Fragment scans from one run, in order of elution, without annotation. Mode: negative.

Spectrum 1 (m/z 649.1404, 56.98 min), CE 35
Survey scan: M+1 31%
# m/z  RA
605.241  999
631.261  75
549.233  36
602.881  31
563.106  29
619.352  25
589.301  24
600.126  23
369.300  23
417.116  23

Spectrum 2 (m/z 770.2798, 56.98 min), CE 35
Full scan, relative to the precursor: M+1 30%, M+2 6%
# m/z  RA
738.206  999
306.090  854
594.297  410
752.170  372
734.286  359
726.259  311
720.293  258
694.339  177
546.443  171
652.263  161

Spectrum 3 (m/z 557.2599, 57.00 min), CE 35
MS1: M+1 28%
# m/z  RA
539.347  999
513.226  623
495.408  590
497.331  550
174.974  369
511.424  331
521.380  250
380.927  240
477.286  237
460.340  172

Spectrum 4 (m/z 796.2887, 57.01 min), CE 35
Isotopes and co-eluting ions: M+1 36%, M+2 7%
# m/z  RA
778.249  999
504.192  755
486.324  382
375.144  263
538.222  254
667.280  250
762.297  190
734.326  130
744.298  110
323.080  91

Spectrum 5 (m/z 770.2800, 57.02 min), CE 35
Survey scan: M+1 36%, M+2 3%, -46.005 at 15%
# m/z  RA
734.327  999
738.168  808
306.118  732
594.352  588
752.382  438
726.282  394
694.218  250
720.154  179
545.990  141
722.271  140

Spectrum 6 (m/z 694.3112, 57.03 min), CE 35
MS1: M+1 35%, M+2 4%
# m/z  RA
566.300  999
565.320  932
677.434  445
532.419  412
272.200  319
531.434  227
421.246  227
254.162  203
463.305  183
462.321  152

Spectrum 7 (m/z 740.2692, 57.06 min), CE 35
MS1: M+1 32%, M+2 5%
# m/z  RA
723.235  999
705.414  457
565.353  136
663.350  113
704.775  48
693.433  44
687.262  44
641.446  36
623.419  25
564.337  24

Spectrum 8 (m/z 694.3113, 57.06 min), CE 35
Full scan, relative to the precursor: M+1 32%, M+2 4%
# m/z  RA
565.284  999
566.398  959
532.253  450
531.385  444
272.080  413
677.403  343
676.330  293
421.430  283
254.116  276
422.422  236

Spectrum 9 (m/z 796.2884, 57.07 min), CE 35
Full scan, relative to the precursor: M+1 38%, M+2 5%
# m/z  RA
504.314  999
779.290  848
505.331  577
778.379  511
486.197  479
375.263  336
745.100  269
538.243  265
753.299  245
487.182  183

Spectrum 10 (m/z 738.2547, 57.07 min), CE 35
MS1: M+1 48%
# m/z  RA
720.243  999
564.399  900
562.349  619
702.207  253
676.282  132
306.092  124
708.276  89
620.256  85
272.021  64
690.382  57

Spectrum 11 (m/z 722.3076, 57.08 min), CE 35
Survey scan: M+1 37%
# m/z  RA
662.331  999
704.422  484
306.082  217
692.402  195
622.347  144
678.594  118
686.192  113
677.421  110
593.507  108
703.613  96

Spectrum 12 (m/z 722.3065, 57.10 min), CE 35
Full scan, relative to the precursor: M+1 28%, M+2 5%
# m/z  RA
662.319  999
306.063  417
704.338  317
678.372  275
622.530  126
644.154  118
686.395  113
677.356  107
692.397  92
449.506  65

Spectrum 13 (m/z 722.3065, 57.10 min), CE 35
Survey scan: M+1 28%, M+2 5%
# m/z  RA
706.302  999
606.315  848
624.375  739
688.290  640
306.203  422
664.331  367
548.290  183
679.489  181
272.290  177
662.342  156

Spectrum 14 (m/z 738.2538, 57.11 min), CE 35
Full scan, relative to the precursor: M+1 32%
# m/z  RA
562.267  999
720.266  592
564.324  404
702.304  357
306.079  93
708.196  76
272.218  68
254.121  64
694.262  63
690.425  40

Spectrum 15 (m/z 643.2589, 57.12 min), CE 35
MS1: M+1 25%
# m/z  RA
599.440  999
373.153  26

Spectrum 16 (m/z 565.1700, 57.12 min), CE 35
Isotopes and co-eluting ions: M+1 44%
# m/z  RA
535.289  999
385.176  410
315.203  300
373.224  254
283.093  249
369.174  203
493.313  187
521.318  162
386.223  144
355.185  133

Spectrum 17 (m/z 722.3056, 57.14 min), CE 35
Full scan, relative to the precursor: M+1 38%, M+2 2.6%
# m/z  RA
606.319  999
306.133  448
706.364  409
688.301  305
624.326  187
664.365  180
680.207  135
662.471  124
272.161  102
675.680  100

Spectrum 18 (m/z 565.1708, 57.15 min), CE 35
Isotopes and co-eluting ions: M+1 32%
# m/z  RA
535.291  999
385.209  511
373.266  245
283.066  236
315.315  195
521.321  190
493.174  174
369.277  165
505.320  163
269.128  150

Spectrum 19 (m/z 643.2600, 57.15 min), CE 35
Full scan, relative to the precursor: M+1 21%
# m/z  RA
599.334  999

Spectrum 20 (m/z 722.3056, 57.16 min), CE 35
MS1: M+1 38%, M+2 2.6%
# m/z  RA
663.293  999
678.311  494
306.164  365
677.121  356
307.152  320
705.363  302
679.459  296
669.379  201
704.597  195
701.153  153

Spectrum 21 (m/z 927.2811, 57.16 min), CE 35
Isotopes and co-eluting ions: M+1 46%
# m/z  RA
883.458  999
855.421  323
909.408  44

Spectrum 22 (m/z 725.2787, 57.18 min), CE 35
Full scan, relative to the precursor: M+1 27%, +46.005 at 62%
# m/z  RA
607.251  999
606.308  651
306.007  287
707.250  270
563.349  263
681.497  211
625.436  178
317.117  175
677.250  145
307.062  142

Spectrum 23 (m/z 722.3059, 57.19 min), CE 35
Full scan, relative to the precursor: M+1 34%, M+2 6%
# m/z  RA
663.394  999
705.040  643
679.302  572
661.158  242
662.484  221
623.478  214
687.449  189
306.204  188
693.370  169
645.145  165

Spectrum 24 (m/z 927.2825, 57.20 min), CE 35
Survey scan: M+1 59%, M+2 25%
# m/z  RA
883.365  999
855.385  424
909.427  26

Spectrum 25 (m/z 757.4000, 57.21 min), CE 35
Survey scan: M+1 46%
# m/z  RA
713.470  999
739.057  46
581.460  42
721.046  31
545.486  21

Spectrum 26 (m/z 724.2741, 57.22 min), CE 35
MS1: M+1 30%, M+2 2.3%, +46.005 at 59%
# m/z  RA
606.463  999
607.300  843
306.070  413
624.237  302
562.306  227
707.228  219
706.343  210
625.437  191
317.222  132
563.291  132

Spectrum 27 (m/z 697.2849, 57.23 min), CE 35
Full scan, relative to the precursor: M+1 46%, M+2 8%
# m/z  RA
511.318  999
623.325  82
653.470  44
535.321  26
511.941  21
568.205  21

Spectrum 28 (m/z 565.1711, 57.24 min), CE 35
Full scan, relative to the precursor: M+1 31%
# m/z  RA
536.290  999
535.231  490
386.192  450
494.088  445
385.152  396
374.240  366
283.118  362
315.152  352
316.167  277
486.416  167

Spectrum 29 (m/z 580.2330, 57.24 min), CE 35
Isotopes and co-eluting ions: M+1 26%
# m/z  RA
428.281  999
284.223  404
436.316  297
518.418  225
562.320  224
410.141  208
272.217  165
306.170  126
506.247  103
484.229  91

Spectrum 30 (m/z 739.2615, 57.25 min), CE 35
# m/z  RA
721.259  999
563.240  771
695.261  457
703.274  283
447.233  195
369.196  187
677.425  156
693.108  155
562.209  151
306.216  141

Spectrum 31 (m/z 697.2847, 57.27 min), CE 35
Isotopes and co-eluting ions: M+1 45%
# m/z  RA
511.473  999
623.325  57
306.015  42
653.388  34
679.363  29

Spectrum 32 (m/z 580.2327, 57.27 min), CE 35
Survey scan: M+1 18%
# m/z  RA
428.235  999
284.190  429
562.192  278
272.057  239
410.115  187
436.355  172
506.214  113
366.153  110
254.081  92
386.258  81

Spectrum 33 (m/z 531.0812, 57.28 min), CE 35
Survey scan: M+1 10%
# m/z  RA
487.234  999
445.248  538
486.590  76
513.167  57
283.078  52

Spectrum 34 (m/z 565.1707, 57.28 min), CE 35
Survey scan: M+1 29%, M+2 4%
# m/z  RA
536.323  999
386.241  519
315.147  351
494.268  334
374.226  302
385.201  238
316.042  210
370.305  206
518.222  196
522.177  182

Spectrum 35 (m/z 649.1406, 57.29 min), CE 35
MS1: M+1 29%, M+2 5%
# m/z  RA
606.207  999
605.268  390
631.825  220
590.473  218
591.315  202
574.837  148
272.181  147
458.199  141
625.012  132
633.022  114

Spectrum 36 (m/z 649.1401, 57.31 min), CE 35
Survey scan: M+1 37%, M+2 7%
# m/z  RA
606.263  999
605.283  505
272.114  426
604.043  370
577.768  278
631.480  253
632.192  234
566.021  218
444.454  179
376.242  166

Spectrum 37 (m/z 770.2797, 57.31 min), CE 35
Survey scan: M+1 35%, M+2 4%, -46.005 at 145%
# m/z  RA
545.263  999
753.335  965
739.140  649
269.171  397
735.253  386
563.260  370
306.169  363
592.183  348
727.409  331
595.361  262

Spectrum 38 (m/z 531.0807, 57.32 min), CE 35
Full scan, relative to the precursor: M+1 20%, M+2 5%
# m/z  RA
487.127  999
445.171  495
283.049  81
513.178  70

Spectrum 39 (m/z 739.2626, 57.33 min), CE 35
# m/z  RA
721.196  999
563.295  211
695.172  183
447.202  153
306.085  124
610.278  115
325.219  105
703.061  97
369.270  94
523.310  91

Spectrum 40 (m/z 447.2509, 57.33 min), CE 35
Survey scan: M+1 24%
# m/z  RA
279.264  999

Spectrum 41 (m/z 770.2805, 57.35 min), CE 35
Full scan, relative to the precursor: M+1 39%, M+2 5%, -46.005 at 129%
# m/z  RA
545.346  999
753.173  471
735.405  426
269.200  251
595.399  181
306.067  153
563.210  121
727.497  117
739.213  103
653.023  95

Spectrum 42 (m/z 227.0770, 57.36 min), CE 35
# m/z  RA
180.999  999
209.065  67
183.048  35
207.157  33

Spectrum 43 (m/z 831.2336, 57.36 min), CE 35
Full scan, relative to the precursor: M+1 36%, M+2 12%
# m/z  RA
788.303  999
789.347  893
769.513  105
770.246  58
629.915  54
797.248  52
712.833  51
815.431  45
377.229  43
814.278  39

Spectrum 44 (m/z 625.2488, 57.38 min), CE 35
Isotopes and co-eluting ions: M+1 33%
# m/z  RA
287.205  999
337.120  324
449.316  252
580.939  218
607.507  192
231.098  106
563.416  101
269.122  85
503.359  71
606.832  67

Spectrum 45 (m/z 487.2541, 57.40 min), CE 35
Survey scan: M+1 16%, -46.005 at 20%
# m/z  RA
445.232  999
283.105  750
469.216  322
468.443  291
443.314  264
441.183  212
418.871  184
426.748  182
457.551  167
451.281  132

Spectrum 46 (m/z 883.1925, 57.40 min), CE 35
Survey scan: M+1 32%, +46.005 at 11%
# m/z  RA
625.345  999
838.367  899
864.398  894
865.247  504
538.121  473
802.499  365
753.539  349
839.167  346
853.561  312
851.049  310

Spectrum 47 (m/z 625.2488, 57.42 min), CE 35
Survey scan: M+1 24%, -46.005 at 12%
# m/z  RA
287.253  999
449.207  613
337.118  457
607.413  252
417.474  152
563.243  146
581.317  145
213.843  128
606.486  112
539.325  94

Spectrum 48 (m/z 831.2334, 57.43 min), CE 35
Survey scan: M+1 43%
# m/z  RA
787.260  999

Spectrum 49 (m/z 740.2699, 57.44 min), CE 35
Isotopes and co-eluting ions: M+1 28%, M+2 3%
# m/z  RA
722.229  999
704.367  482
662.485  137
564.233  133
696.350  50
640.269  45
660.530  38
692.327  38
272.135  32
622.364  26

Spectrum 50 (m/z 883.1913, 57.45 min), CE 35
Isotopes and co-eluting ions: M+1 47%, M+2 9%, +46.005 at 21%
# m/z  RA
625.207  999
864.278  386
753.282  375
865.205  330
573.406  250
717.857  190
838.925  155
839.635  142
434.807  142
538.188  112

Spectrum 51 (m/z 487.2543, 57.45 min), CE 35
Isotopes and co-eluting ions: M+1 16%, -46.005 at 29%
# m/z  RA
445.292  999
283.036  710
440.887  307
451.227  228
469.231  213
341.107  199
470.253  179
443.230  174
457.266  172
427.088  159

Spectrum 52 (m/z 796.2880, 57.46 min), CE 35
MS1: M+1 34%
# m/z  RA
504.227  999
538.187  640
778.307  597
486.169  557
779.353  427
505.297  349
539.289  209
487.243  185
375.259  138
460.285  115

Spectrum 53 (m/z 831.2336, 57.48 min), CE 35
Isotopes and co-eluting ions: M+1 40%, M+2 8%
# m/z  RA
787.380  999
786.727  114

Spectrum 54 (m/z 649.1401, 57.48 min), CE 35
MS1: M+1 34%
# m/z  RA
272.114  999
605.339  285
254.181  256
375.343  256
273.199  74
376.376  73
210.243  44
630.222  41
631.164  34
306.179  27

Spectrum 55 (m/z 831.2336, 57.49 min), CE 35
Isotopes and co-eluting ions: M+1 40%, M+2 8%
# m/z  RA
788.353  999
787.301  693
813.242  53
814.185  52
743.198  28
542.121  25
539.890  21

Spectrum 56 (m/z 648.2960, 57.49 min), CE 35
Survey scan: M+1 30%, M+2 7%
# m/z  RA
272.085  999
375.276  318
254.143  200
519.378  80
630.229  54
210.196  38
602.031  25
604.368  21

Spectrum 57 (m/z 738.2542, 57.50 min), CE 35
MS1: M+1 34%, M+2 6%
# m/z  RA
722.228  999
704.397  495
564.375  243
662.231  115
696.289  106
692.389  57
640.099  56
622.353  46
680.161  33
306.227  31

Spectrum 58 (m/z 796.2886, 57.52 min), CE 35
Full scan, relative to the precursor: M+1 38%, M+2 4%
# m/z  RA
504.232  999
486.175  577
778.247  466
538.168  244
452.227  121
442.211  117
417.284  112
762.466  101
470.154  81
375.181  81

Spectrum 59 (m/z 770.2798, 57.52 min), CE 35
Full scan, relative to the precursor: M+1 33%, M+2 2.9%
# m/z  RA
734.370  999
752.291  679
594.266  511
710.423  154
722.447  139
726.414  132
670.388  118
708.277  108
306.174  89
652.317  76

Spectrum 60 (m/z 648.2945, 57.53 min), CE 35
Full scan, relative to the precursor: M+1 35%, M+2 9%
# m/z  RA
272.166  999
375.309  251
254.114  120
519.133  48
630.333  41
210.138  32
602.221  28
306.003  27
612.190  24
605.036  22

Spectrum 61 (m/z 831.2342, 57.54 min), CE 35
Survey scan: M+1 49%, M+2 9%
# m/z  RA
788.390  999
787.367  626
798.700  59
814.573  58
540.518  43
563.554  37
703.309  37
553.618  36
538.376  34
769.285  33

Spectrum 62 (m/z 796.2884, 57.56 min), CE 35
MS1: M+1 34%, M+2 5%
# m/z  RA
504.287  999
486.266  417
778.246  399
538.247  282
442.262  127
417.278  95
762.302  88
744.484  83
375.138  74
452.140  74

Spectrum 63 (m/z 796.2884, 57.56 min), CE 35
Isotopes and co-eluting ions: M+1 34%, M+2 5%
# m/z  RA
504.222  999
505.268  737
506.213  674
780.424  499
486.235  423
487.238  335
488.298  332
779.305  266
540.335  221
539.327  186

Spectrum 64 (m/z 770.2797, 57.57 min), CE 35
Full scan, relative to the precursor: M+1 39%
# m/z  RA
734.264  999
752.234  731
594.217  630
722.451  275
670.402  152
710.329  120
708.252  108
738.388  85
306.119  79
652.368  79

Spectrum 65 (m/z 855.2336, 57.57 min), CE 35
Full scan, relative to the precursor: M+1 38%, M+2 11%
# m/z  RA
811.215  999
836.403  202
837.437  155
725.226  105
525.512  98
767.416  90
825.146  81
708.180  78
619.422  73
726.291  69

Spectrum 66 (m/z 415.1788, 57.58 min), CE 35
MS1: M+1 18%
# m/z  RA
136.977  999
397.240  308
221.222  142
291.302  133
136.051  119
269.086  107
251.297  84
217.210  83
257.163  81
371.299  80

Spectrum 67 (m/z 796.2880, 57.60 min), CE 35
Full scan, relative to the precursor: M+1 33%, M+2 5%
# m/z  RA
505.273  999
504.251  939
779.303  457
486.196  436
487.246  365
506.331  260
780.286  223
538.255  187
763.370  181
539.198  175

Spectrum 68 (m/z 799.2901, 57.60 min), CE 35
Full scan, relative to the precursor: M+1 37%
# m/z  RA
506.229  999
504.139  778
505.236  663
781.372  475
486.240  438
488.278  428
507.224  405
780.330  344
540.239  312
487.237  269

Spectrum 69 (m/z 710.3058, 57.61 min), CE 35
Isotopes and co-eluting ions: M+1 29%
# m/z  RA
306.091  999
666.322  942
692.464  82
272.171  74
254.100  62
288.087  54
403.264  33
648.353  31
691.576  28
678.246  21

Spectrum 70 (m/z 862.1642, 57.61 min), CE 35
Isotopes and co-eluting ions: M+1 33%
# m/z  RA
490.142  999
412.233  674
405.138  528
474.181  522
817.324  474
472.187  264
818.324  242
343.172  183
341.262  172
428.241  106

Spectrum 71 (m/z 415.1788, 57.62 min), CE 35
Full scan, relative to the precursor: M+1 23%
# m/z  RA
136.991  999
217.147  143
397.274  126
309.272  115
251.246  108
219.093  82
277.216  79
257.027  76
291.152  72
370.966  72

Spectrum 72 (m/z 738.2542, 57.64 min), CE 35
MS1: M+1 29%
# m/z  RA
720.245  999
694.400  525
306.073  415
702.292  366
562.198  344
708.269  284
676.400  143
465.321  127
530.267  111
658.408  109

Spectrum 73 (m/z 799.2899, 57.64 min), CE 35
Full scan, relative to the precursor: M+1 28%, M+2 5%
# m/z  RA
506.247  999
504.243  827
505.267  771
781.336  692
507.308  586
540.222  444
488.231  444
487.225  391
780.455  376
486.174  312

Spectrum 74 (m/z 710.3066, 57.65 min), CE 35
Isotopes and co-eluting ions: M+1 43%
# m/z  RA
306.154  999
666.346  819
254.217  92
692.361  74
272.213  59
648.324  44
288.027  32
210.093  26

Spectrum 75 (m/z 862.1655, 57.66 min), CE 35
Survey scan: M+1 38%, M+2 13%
# m/z  RA
490.136  999
412.186  601
817.315  596
405.178  524
474.116  347
341.241  156
505.069  131
387.097  118
343.147  111
504.102  96

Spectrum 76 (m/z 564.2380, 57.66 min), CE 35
# m/z  RA
272.225  999
270.149  874
269.129  625
254.139  435
306.153  344
432.312  338
546.193  296
291.182  290
486.451  220
520.381  176

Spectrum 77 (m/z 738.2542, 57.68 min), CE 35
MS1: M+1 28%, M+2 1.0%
# m/z  RA
720.278  999
306.180  266
694.127  257
708.263  168
702.254  166
562.332  163
676.230  162
530.314  104
465.281  91
658.359  68

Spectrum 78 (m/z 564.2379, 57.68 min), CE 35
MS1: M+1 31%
# m/z  RA
272.183  999
270.108  761
269.049  502
254.114  453
546.206  369
291.168  282
306.109  214
486.434  214
520.199  203
432.364  202

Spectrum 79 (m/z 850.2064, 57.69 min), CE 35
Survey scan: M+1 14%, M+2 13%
# m/z  RA
832.341  999
558.154  542
540.191  447
308.039  193
721.363  139
814.178  108
506.243  86
788.369  82
600.197  80
634.230  80

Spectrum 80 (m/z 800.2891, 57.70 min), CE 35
# m/z  RA
506.269  999
507.255  730
781.283  719
505.265  577
488.246  526
504.268  430
782.327  411
489.249  303
487.248  297
540.063  285

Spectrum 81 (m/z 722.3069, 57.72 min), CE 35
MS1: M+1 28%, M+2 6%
# m/z  RA
306.218  999
704.410  774
307.165  507
308.138  400
678.630  329
691.741  208
255.245  199
703.544  198
654.630  194
254.234  155

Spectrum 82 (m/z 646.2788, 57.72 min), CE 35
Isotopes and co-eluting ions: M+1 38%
# m/z  RA
272.212  999
373.336  499
254.125  290
628.310  136
571.105  37
602.460  28
496.500  27
439.394  26
306.065  25

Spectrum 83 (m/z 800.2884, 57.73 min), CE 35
# m/z  RA
506.230  999
507.231  751
782.268  712
505.271  649
488.235  616
781.184  609
487.201  406
504.203  345
508.239  283
541.107  275

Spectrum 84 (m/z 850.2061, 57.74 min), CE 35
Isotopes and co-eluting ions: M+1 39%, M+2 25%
# m/z  RA
832.281  999
540.162  448
558.302  419
308.149  159
816.210  130
600.204  112
720.426  110
506.045  101
592.171  98
616.220  80

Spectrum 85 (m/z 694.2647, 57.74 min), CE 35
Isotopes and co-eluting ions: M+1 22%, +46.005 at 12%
# m/z  RA
676.322  999
594.430  927
658.382  428
518.303  426
576.248  379
564.297  232
650.465  217
634.179  195
632.460  169
484.379  148

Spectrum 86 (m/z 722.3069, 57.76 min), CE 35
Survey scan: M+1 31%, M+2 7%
# m/z  RA
306.123  999
677.568  600
307.171  510
308.182  323
678.387  303
593.150  297
255.237  259
704.290  254
542.302  182
699.987  180

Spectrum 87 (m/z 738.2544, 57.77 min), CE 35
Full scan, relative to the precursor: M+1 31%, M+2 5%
# m/z  RA
722.243  999
564.317  450
696.247  402
563.077  345
704.294  335
604.317  190
703.265  174
686.448  152
306.152  149
595.319  139

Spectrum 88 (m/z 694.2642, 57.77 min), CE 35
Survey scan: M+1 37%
# m/z  RA
594.368  999
676.239  657
658.316  329
518.300  259
634.252  238
576.387  122
632.348  107
650.348  106
484.354  100
614.311  99

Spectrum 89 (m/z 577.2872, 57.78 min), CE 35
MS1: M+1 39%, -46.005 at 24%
# m/z  RA
531.396  999
559.080  203
533.344  196
497.179  144
449.151  104
439.268  104
515.261  80
499.358  69
455.428  68
542.650  61

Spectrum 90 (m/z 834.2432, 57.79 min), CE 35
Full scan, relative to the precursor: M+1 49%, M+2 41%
# m/z  RA
542.276  999
576.246  719
790.336  306
816.251  279
789.378  210
800.346  181
815.455  109
490.333  103
524.203  101
508.305  101

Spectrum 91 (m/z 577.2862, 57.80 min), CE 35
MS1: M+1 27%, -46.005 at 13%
# m/z  RA
531.372  999
533.238  114
447.822  90
481.222  76
555.102  66
455.434  60
515.869  60
540.429  53
535.271  52
373.355  44

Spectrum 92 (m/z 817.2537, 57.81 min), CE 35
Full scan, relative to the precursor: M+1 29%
# m/z  RA
773.237  999
539.315  263
799.289  224
798.292  220
780.955  162
505.249  153
800.099  135
630.878  131
706.240  123
504.463  115

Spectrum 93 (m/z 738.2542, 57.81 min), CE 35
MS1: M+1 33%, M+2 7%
# m/z  RA
722.334  999
564.290  483
696.416  470
704.246  133
660.396  132
306.113  131
563.506  122
467.231  109
678.242  81
710.366  76

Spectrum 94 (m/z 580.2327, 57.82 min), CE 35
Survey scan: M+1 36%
# m/z  RA
535.322  999
536.410  843
503.303  782
562.412  771
272.137  599
504.260  547
306.249  535
561.495  377
435.213  243
502.489  241

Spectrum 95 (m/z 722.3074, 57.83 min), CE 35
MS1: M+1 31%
# m/z  RA
306.199  999
705.107  981
627.401  977
648.521  616
308.062  560
678.877  459
255.093  441
649.478  427
603.386  403
687.264  392

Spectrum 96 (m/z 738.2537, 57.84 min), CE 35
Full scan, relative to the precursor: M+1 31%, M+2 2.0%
# m/z  RA
721.259  999
695.286  811
563.346  661
562.340  406
677.302  383
703.209  285
447.182  240
403.291  218
306.085  151
705.402  144

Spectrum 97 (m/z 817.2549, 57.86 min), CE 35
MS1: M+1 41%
# m/z  RA
773.339  999
798.585  553
799.556  408
772.692  295
731.599  142
689.703  131
733.221  126
759.024  105
517.228  91
697.101  91

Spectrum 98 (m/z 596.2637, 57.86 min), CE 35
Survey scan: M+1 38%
# m/z  RA
272.090  999
306.104  793
254.066  655
304.084  637
578.161  313
323.240  229
564.288  204
179.096  157
534.411  155
286.183  143

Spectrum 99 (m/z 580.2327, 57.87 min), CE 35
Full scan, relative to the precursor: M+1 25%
# m/z  RA
306.114  999
562.371  792
503.432  788
535.564  785
536.394  761
307.293  731
272.128  697
254.053  440
504.467  387
420.303  367

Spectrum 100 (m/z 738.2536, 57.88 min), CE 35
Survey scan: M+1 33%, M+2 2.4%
# m/z  RA
721.240  999
563.217  557
695.285  524
447.335  495
703.303  389
403.231  312
677.288  188
519.331  159
307.262  148
429.234  132

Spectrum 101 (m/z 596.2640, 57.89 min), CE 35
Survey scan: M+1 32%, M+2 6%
# m/z  RA
272.071  999
306.182  553
254.142  448
304.181  440
578.246  336
564.322  334
323.175  183
552.336  141
550.128  117
179.080  96

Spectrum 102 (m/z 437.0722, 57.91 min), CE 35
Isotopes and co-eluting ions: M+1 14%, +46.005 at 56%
# m/z  RA
184.933  999
140.963  75
419.209  75
299.179  75
318.026  73
393.430  65
373.452  53
251.193  37
391.097  27
392.811  23

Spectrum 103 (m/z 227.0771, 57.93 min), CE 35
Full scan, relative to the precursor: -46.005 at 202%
# m/z  RA
181.005  999
209.141  64

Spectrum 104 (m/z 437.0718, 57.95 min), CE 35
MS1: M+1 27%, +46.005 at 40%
# m/z  RA
184.921  999
318.267  63
393.283  57
419.300  52
299.224  49
365.222  38
341.040  29
407.411  27
390.473  27
373.396  25

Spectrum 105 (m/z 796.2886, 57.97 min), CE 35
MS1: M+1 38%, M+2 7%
# m/z  RA
504.227  999
486.193  459
778.274  405
538.153  222
505.283  215
779.342  194
417.195  123
487.245  116
762.292  111
442.279  102

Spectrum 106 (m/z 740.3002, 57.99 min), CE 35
# m/z  RA
696.454  999
722.452  466
678.386  273
706.346  162
254.182  117
467.336  106
721.833  86
447.356  81
448.292  70
272.092  69

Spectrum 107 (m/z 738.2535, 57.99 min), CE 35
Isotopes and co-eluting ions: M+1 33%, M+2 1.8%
# m/z  RA
696.325  999
722.437  447
447.155  175
678.399  160
704.319  149
721.564  132
467.411  106
448.231  103
403.352  93
306.148  87

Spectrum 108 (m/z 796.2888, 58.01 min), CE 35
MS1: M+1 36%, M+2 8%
# m/z  RA
504.194  999
486.223  391
778.271  337
505.286  198
779.358  193
538.260  164
417.188  110
442.199  110
487.264  110
762.192  105

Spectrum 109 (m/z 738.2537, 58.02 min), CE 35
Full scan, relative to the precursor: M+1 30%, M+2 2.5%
# m/z  RA
696.363  999
722.316  560
678.365  269
447.227  116
467.263  106
706.332  85
403.199  78
704.325  69
448.240  67
664.272  66

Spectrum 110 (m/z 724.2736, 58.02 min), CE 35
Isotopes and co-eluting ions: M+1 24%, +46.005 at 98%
# m/z  RA
706.292  999
688.384  760
548.292  601
624.389  508
676.280  274
606.387  254
664.433  241
272.193  151
662.153  148
644.251  138

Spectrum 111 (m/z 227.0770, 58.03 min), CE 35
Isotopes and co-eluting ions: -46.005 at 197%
# m/z  RA
181.121  999
183.120  70
209.121  49
207.094  41
165.151  25

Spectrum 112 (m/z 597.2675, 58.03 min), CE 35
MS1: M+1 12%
# m/z  RA
579.444  999
272.165  973
253.920  663
578.810  579
304.038  523
273.157  319
305.071  315
306.247  314
565.403  224
324.281  211

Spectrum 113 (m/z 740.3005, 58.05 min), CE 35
# m/z  RA
696.359  999
722.277  460
447.199  269
721.192  226
678.466  195
403.227  190
704.455  108
705.324  99
481.173  97
369.260  95

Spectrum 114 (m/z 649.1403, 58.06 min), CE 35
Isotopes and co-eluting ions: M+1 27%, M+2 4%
# m/z  RA
605.240  999
272.274  594
375.345  248
254.166  178
602.719  117
273.167  90
520.191  82
376.411  72
457.337  71
210.041  64

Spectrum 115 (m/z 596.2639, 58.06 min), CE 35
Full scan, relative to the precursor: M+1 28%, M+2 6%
# m/z  RA
272.207  999
579.380  956
304.038  474
254.143  470
323.273  272
273.166  226
253.103  180
305.042  159
259.082  153
210.159  129

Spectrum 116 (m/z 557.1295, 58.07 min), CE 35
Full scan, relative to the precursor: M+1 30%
# m/z  RA
184.917  999
481.376  831
371.243  347
469.321  235
511.079  218
539.246  139
357.027  65
521.256  57
389.172  49
512.313  46

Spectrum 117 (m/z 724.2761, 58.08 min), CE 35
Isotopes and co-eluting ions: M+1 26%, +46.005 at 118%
# m/z  RA
706.318  999
688.333  780
548.395  436
662.378  407
624.359  340
664.392  282
606.384  215
272.024  178
676.612  147
680.327  128

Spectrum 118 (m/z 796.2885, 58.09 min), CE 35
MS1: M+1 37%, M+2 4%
# m/z  RA
504.237  999
778.284  464
486.247  454
538.268  251
417.256  118
442.254  109
470.317  104
762.453  97
452.171  97
375.269  89

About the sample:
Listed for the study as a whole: Petroselinum crispum, blank sample
Instrument: LTQ-FT (Thermo Fisher Scientific)
Run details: organism: Petroselinum crispum; treatment: cultivation shelf grown; cultivar: Paramount
Dataset: LC-MS analysis of parsley
